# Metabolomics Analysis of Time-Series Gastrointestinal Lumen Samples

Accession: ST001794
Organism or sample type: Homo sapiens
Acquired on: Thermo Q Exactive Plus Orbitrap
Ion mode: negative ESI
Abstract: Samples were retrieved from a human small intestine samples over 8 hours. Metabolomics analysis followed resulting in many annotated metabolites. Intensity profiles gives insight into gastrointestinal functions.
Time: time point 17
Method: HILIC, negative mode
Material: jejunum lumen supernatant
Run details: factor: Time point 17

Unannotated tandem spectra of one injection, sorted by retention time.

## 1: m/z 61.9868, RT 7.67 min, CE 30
61.9868; 100%

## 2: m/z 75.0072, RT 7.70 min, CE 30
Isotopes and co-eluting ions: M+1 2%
72.9914; 6%
75.0072; 100%

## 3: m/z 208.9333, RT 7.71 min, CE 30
83.5712; 78%
108.8672; 81%
111.3858; 76%
115.0761; 94%
149.4414; 88%
185.2528; 100%
201.5811; 85%

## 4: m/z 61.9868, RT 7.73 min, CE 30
50.9148; 1%
55.0348; 1%
61.9868; 100%

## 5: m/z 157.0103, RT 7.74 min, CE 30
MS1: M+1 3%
89.0228; 100%

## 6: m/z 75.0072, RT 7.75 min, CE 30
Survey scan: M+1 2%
75.0071; 100%

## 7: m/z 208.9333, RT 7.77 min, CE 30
51.5406; 74%
64.5662; 65%
80.9808; 71%
85.3246; 68%
91.4698; 78%
127.8930; 64%
130.5520; 65%
134.5028; 77%
201.5851; 100%

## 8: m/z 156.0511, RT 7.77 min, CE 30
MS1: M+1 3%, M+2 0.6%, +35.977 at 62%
69.0079; 4%
79.1057; 2%
86.0343; 3%
89.0230; 4%
96.0187; 100%
113.0455; 10%

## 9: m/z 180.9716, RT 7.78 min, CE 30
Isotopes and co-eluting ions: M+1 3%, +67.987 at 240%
59.0121; 12%
71.0121; 5%
89.0228; 4%
101.0229; 14%
112.9840; 100%
152.0411; 3%

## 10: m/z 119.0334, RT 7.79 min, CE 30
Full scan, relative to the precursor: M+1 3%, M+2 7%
59.0123; 100%
76.3148; 66%
102.6261; 67%

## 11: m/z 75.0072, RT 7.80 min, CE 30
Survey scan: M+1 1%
75.0072; 100%

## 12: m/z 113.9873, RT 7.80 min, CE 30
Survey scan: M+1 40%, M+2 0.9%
57.0632; 84%
59.8660; 88%
61.5644; 77%
65.5980; 100%
72.7184; 85%
78.9181; 98%
82.3849; 84%
83.2212; 83%

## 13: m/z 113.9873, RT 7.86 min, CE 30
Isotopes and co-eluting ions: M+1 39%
57.8394; 100%
79.4347; 93%

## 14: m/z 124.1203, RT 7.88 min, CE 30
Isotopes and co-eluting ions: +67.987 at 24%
58.4248; 14%
68.4495; 15%
75.7381; 13%
91.2874; 15%
124.1199; 100%

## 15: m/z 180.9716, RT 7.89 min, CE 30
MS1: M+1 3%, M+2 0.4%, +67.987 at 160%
59.0123; 3%
71.0121; 4%
101.0228; 5%
112.9840; 100%

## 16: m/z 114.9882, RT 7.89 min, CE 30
63.7977; 87%
67.6777; 100%
75.3557; 98%
75.3648; 96%

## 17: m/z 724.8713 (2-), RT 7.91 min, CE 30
112.9840; 100%
180.9717; 24%
248.9595; 65%
316.9469; 47%
384.9334; 20%
452.9216; 7%

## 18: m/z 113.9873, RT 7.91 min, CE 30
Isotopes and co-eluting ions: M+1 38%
60.5283; 98%
68.8864; 100%
91.3979; 95%

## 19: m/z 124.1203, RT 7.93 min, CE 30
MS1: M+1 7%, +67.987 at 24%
50.3324; 7%
59.1800; 8%
90.6963; 8%
91.6739; 8%
112.6869; 8%
114.7094; 9%
124.1203; 100%

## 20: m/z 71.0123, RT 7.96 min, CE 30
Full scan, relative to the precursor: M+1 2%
71.0123; 100%

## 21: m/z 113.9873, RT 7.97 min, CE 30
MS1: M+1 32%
52.0253; 82%
58.2654; 72%
110.8019; 100%

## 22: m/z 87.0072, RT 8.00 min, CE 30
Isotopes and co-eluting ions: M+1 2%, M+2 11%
50.5676; 23%
64.9940; 23%
75.7825; 24%
87.0071; 100%

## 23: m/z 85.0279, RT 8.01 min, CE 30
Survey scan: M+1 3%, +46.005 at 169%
84.9496; 100%

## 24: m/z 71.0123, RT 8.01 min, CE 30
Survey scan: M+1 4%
59.2683; 13%
71.0124; 100%

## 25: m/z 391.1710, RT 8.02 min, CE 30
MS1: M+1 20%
60.0892; 3%
75.9057; 3%
211.1076; 100%
276.3226; 5%

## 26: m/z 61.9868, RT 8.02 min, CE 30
61.9868; 100%

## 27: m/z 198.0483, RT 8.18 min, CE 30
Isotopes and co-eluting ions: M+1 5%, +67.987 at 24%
88.0388; 100%
112.0501; 4%
130.0606; 27%
156.0269; 3%

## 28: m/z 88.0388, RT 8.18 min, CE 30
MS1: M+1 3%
51.0560; 2%
55.6100; 3%
65.5167; 3%
72.3833; 3%
88.0388; 100%

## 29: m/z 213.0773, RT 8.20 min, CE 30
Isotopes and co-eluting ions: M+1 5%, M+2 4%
63.9609; 3%
64.9688; 9%
93.0520; 2%
147.0997; 3%
149.1149; 8%
197.9916; 3%
200.2173; 4%
213.0771; 100%

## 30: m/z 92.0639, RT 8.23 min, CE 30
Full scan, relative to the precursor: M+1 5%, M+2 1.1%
50.1967; 5%
59.8039; 5%
65.0130; 17%
92.0640; 100%

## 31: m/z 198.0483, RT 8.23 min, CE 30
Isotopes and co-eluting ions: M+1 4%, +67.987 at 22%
88.0388; 100%
112.0502; 4%
130.0606; 25%
180.0117; 2%

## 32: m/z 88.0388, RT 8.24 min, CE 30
53.4819; 7%
54.4515; 7%
71.9064; 6%
73.5865; 7%
83.7152; 7%
84.4386; 7%
85.0684; 7%
88.0387; 100%

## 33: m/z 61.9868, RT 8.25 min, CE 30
61.9868; 100%

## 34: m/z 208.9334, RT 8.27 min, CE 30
138.4411; 83%
148.5042; 100%
195.4467; 73%

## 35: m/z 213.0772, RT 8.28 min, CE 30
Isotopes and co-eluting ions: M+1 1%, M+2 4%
63.9609; 6%
64.9686; 9%
71.9851; 1%
82.0761; 1%
140.9994; 1%
142.0034; 2%
147.0998; 3%
149.1152; 11%
164.1487; 1%
197.9905; 3%
202.1969; 2%
213.0772; 100%

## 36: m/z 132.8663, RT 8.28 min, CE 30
53.8467; 3%
83.7848; 3%
132.8662; 100%

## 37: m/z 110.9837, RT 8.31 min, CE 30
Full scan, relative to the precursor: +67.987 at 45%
51.4607; 3%
53.7298; 2%
58.5559; 2%
64.2925; 3%
78.9575; 100%
87.4744; 3%

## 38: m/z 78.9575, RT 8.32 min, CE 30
51.0379; 1%
56.8155; 1%
65.8831; 1%
77.3789; 1%
78.9575; 100%

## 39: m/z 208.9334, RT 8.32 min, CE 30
70.0111; 93%
94.2623; 81%
102.5830; 100%
124.5603; 71%

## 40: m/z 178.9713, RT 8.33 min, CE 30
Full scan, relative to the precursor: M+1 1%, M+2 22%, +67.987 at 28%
59.0124; 3%
78.9575; 73%
110.9836; 100%
161.0438; 3%

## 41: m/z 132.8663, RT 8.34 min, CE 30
53.4853; 2%
55.3513; 2%
58.2837; 3%
71.8487; 2%
76.8655; 2%
132.8662; 100%

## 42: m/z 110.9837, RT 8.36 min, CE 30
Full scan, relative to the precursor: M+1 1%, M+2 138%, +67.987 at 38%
78.9574; 100%
110.9835; 2%

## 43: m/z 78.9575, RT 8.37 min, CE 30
78.9575; 100%

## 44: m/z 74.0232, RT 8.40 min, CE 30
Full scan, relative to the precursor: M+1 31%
70.6880; 3%
74.0231; 100%

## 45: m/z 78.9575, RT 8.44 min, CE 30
53.2147; 2%
56.5528; 2%
61.2165; 2%
64.2015; 2%
66.5020; 2%
70.4822; 2%
73.8229; 2%
74.1482; 2%
78.9574; 100%

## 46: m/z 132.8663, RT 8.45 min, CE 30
76.6892; 2%
82.5383; 3%
103.4682; 3%
132.8662; 100%

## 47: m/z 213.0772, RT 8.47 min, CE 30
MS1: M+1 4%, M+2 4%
63.9611; 2%
64.9688; 11%
74.0796; 1%
147.0996; 6%
149.1150; 9%
157.0132; 2%
177.9006; 2%
197.9902; 3%
213.0771; 100%

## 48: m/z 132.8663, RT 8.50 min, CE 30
51.5456; 2%
109.1406; 2%
129.1241; 2%
132.8664; 100%

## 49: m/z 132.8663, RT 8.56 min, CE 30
59.5504; 3%
69.8662; 2%
132.8663; 100%

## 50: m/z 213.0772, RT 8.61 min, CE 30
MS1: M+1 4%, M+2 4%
63.9608; 4%
64.9687; 11%
84.0437; 6%
99.0249; 1%
142.0025; 1%
145.0604; 8%
147.0993; 5%
149.1150; 11%
169.0959; 1%
175.0129; 1%
213.0768; 100%

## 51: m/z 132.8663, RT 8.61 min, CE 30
52.2092; 2%
52.3452; 2%
60.6301; 2%
60.7448; 2%
64.0430; 2%
79.7459; 2%
89.2514; 2%
122.5054; 2%
132.8662; 100%

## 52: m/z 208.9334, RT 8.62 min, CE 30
192.9483; 100%

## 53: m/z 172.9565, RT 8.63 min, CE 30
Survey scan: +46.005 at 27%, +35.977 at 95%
154.9458; 100%
172.9566; 22%

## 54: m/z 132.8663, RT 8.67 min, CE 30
57.9601; 2%
75.4660; 2%
132.8663; 100%

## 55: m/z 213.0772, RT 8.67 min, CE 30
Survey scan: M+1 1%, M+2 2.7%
63.9609; 3%
64.9688; 12%
93.0524; 1%
141.0013; 1%
145.0606; 2%
147.0997; 3%
149.1149; 7%
177.9025; 2%
197.9901; 2%
213.0771; 100%

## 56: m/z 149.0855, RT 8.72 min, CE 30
65.0215; 49%
77.9893; 51%
130.0713; 65%
149.0855; 100%

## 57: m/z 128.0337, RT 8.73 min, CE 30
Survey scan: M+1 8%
50.9458; 10%
51.6065; 9%
57.7036; 9%
112.2989; 9%
128.0338; 100%

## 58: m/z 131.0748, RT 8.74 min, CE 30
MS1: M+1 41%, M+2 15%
128.8523; 24%
131.0751; 100%

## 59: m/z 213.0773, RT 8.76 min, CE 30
63.9610; 5%
64.9688; 13%
127.0492; 12%
128.0338; 2%
145.0603; 84%
147.0989; 3%
149.1153; 9%
213.0770; 100%

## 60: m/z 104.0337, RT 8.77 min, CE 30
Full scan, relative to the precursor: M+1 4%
72.0075; 49%
74.0231; 100%
74.1058; 2%
104.0339; 33%

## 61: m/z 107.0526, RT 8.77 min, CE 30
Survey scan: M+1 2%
50.5316; 2%
73.0138; 47%
75.0295; 100%
107.0524; 24%

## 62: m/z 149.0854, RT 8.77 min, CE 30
50.8958; 89%
55.5070; 92%
55.9886; 86%
58.3529; 85%
70.0157; 96%
106.8212; 100%

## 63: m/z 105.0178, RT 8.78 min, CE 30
59.0119; 26%
66.0157; 17%
72.9917; 41%
74.0232; 21%
75.0071; 34%
75.0264; 26%
91.0816; 19%
105.0177; 100%

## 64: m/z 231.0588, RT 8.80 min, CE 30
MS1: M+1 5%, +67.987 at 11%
72.0076; 4%
74.0231; 5%
104.0337; 100%
231.0589; 7%

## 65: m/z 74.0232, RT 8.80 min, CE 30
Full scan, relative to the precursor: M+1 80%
60.6718; 3%
61.0524; 4%
74.0232; 100%

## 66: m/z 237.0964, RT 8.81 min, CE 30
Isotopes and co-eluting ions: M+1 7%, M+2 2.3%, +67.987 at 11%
73.0139; 4%
75.0296; 4%
107.0526; 100%
198.9454; 4%
237.0963; 8%

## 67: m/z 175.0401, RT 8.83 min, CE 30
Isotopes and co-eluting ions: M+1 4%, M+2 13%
73.0138; 5%
75.0295; 6%
107.0526; 100%
132.0652; 4%
146.9594; 12%

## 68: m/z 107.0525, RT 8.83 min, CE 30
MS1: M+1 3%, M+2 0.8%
73.0138; 45%
75.0294; 100%
107.0525; 34%

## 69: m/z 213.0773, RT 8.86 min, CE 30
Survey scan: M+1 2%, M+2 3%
63.9610; 3%
64.9686; 12%
93.0524; 2%
147.0996; 5%
149.1150; 9%
174.9719; 1%
213.0771; 100%

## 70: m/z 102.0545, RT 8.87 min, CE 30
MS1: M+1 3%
51.1593; 4%
52.4171; 5%
52.7788; 3%
62.2771; 4%
74.8698; 3%
95.9548; 4%
102.0545; 100%

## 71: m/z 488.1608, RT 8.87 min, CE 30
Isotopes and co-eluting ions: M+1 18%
102.0545; 17%
128.0337; 19%
146.0443; 100%

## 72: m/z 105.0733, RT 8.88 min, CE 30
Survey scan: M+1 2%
75.0070; 7%
105.0734; 100%

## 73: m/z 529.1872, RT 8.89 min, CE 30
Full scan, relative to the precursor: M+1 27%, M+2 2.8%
102.0545; 15%
128.0338; 21%
146.0443; 100%

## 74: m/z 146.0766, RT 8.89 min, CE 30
102.0544; 100%
128.0337; 45%

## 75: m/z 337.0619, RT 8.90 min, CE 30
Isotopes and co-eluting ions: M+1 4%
102.0543; 11%
128.0337; 18%
146.0443; 100%
168.0268; 4%
337.0618; 8%

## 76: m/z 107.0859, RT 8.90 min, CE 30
63.7569; 14%
66.7364; 15%
75.0296; 27%
77.1193; 15%
107.0861; 100%

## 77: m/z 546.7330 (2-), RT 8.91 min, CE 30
127.0503; 12%
128.0342; 30%
145.3960; 8%
227.1390; 15%
238.0821; 40%
255.1079; 10%
353.0348; 8%
354.1518; 11%
418.1830; 31%
466.2263; 9%
537.7261; 25%
538.2253; 16%
546.7324; 100%
709.3103; 10%

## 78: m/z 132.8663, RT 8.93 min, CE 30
58.3587; 3%
65.8666; 4%
116.7051; 3%
132.8663; 100%

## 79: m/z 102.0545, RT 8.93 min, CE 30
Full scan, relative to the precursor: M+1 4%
56.4687; 4%
102.0545; 100%

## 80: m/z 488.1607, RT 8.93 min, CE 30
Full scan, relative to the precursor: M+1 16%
102.0543; 14%
128.0338; 20%
146.0443; 100%

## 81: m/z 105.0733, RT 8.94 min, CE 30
72.9916; 28%
75.0072; 32%
101.9306; 21%
105.0733; 100%

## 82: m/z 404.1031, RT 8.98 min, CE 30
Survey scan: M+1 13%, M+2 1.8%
61.9868; 100%

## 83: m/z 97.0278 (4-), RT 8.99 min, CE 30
54.6736; 3%
62.1508; 4%
69.0329; 100%
78.9574; 4%
97.0278; 94%
186.3918; 3%
225.1997; 4%

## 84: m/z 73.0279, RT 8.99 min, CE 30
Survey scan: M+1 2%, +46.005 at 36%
51.7725; 97%
56.7375; 100%

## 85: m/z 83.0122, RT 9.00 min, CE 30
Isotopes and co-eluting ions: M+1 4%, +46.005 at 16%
55.0174; 100%
81.2053; 22%
83.0125; 98%

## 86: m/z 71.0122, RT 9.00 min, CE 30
50.1142; 7%
71.0122; 100%

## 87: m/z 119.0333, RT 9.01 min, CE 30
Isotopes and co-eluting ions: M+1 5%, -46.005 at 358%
59.0123; 92%
71.0124; 100%
83.0325; 36%
85.0660; 38%

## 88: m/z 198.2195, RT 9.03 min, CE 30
88.6273; 79%
94.7032; 90%
137.5146; 100%
142.3217; 84%
163.7566; 71%
179.3117; 100%

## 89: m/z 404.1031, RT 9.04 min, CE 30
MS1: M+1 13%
61.9868; 100%

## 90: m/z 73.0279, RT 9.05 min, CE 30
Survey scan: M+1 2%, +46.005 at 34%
54.4572; 100%
62.3969; 89%
70.2624; 87%

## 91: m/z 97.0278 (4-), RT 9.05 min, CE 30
55.9432; 3%
64.9730; 2%
65.9008; 3%
69.0330; 85%
69.7217; 3%
78.9573; 5%
83.8008; 3%
97.0280; 100%
213.4374; 3%
260.3823; 3%
